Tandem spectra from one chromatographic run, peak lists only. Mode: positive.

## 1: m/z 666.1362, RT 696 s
117.091 41
233.177 50
342.220 35
351.221 38
351.725 44
371.240 45
380.244 33
389.248 37
409.266 73
417.253 33
438.284 78
439.291 36
445.274 36
447.296 100
467.304 69
475.279 34
496.336 78
496.840 41
505.335 41
563.379 50
612.414 35
621.377 35
647.459 33
651.428 50
651.760 62

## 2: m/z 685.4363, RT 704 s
683.441 2
685.437 100

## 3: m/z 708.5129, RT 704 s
439.207 6
495.269 63
496.270 24
497.278 5
551.329 77
552.334 30
553.334 6
607.393 100
608.397 48
609.395 12
663.456 86
664.460 45
665.460 9

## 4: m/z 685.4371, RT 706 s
685.264 1
685.437 100

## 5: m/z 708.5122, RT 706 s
439.205 11
495.267 59
496.270 17
551.330 92
552.333 33
553.336 8
607.392 100
608.395 41
609.398 8
663.453 92
664.457 42
665.463 8

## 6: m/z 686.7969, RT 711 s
117.086 2
175.135 2
313.204 2
331.216 2
351.222 2
380.248 3
389.246 2
438.285 2
438.794 2
439.291 2
439.380 2
447.290 4
452.788 2
467.308 2
475.294 2
495.447 2
505.334 2
591.376 2
621.420 2
650.420 2
679.469 2
686.800 100

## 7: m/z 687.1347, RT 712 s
117.091 2
175.132 2
313.194 1
351.228 2
380.255 2
389.260 1
394.245 2
409.269 3
409.772 2
411.341 1
438.290 3
447.302 4
467.312 3
496.324 2
505.337 2
523.472 2
525.849 1
563.380 2
591.373 1
621.433 1
622.433 1
671.120 2
679.459 3
684.434 2
685.143 2
685.303 1
685.438 24
687.136 100

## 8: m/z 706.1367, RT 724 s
87.043 11
117.087 6
417.246 5
452.285 9
452.786 6
481.304 6
533.337 6
551.327 5
568.375 5
607.397 9
706.142 100

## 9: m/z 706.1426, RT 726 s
411.349 10
423.262 5
525.353 5
607.386 6
690.120 6
690.795 7
704.144 6
704.486 6
706.145 100

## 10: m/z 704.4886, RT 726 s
380.237 100
551.335 86
701.489 85
702.494 89

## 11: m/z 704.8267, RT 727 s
447.293 98
481.291 95
690.463 100

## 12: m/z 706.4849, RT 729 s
371.249 3
409.267 4
525.353 5
690.453 4
704.951 3
706.486 100

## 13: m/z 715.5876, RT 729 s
411.356 9
433.322 9
437.362 6
459.344 8
577.521 10
599.500 7
600.507 6
715.586 100

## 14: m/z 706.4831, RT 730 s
380.247 3
409.773 3
505.339 3
525.357 4
706.484 100

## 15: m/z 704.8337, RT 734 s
215.148 39
380.250 49
389.251 35
409.262 39
409.764 39
438.293 64
447.291 54
467.306 100
621.428 44
681.003 33
701.486 40
702.490 41

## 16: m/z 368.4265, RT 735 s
324.326 60
325.335 17
339.226 5
368.428 100

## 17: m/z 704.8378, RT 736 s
115.076 46
351.727 63
380.242 46
409.267 47
409.770 55
447.288 46
467.309 100
621.432 50
679.449 59

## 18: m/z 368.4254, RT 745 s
163.025 5
324.323 34
325.330 6
339.221 10
341.237 5
359.247 4
368.426 100

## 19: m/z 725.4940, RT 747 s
685.436 12
725.496 100

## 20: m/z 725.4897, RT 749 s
215.147 7
467.315 6
685.438 11
725.494 100

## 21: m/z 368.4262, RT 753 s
324.327 23
325.330 7
368.426 100

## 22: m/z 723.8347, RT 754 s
186.125 63
244.166 71
351.232 73
380.244 53
438.296 53
467.314 100
496.323 76
505.328 50
679.458 55
685.448 55
721.495 99
723.825 76

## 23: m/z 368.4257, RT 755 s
324.327 19
368.425 100

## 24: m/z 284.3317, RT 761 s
115.963 8
116.969 10
133.973 10
192.871 8
208.882 7
210.887 14
215.893 5
220.877 11
230.871 6
233.899 14
238.874 6
251.909 5
252.907 5
256.887 8
284.332 100

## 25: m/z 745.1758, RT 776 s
467.308 4
612.930 4
743.491 5
743.593 4
745.176 100

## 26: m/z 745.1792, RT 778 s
409.269 7
467.316 5
496.826 5
737.528 4
743.620 5
745.175 100

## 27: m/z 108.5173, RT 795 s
57.936 44
72.938 34
87.003 21
90.949 48
96.009 22
97.011 26
99.947 100
100.947 11
101.949 12
102.945 10
106.015 24

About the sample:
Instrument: maXis
Method: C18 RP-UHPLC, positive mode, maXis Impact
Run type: blank
Dataset: GFOP - Food - Plate8 normalLQ
Keywords: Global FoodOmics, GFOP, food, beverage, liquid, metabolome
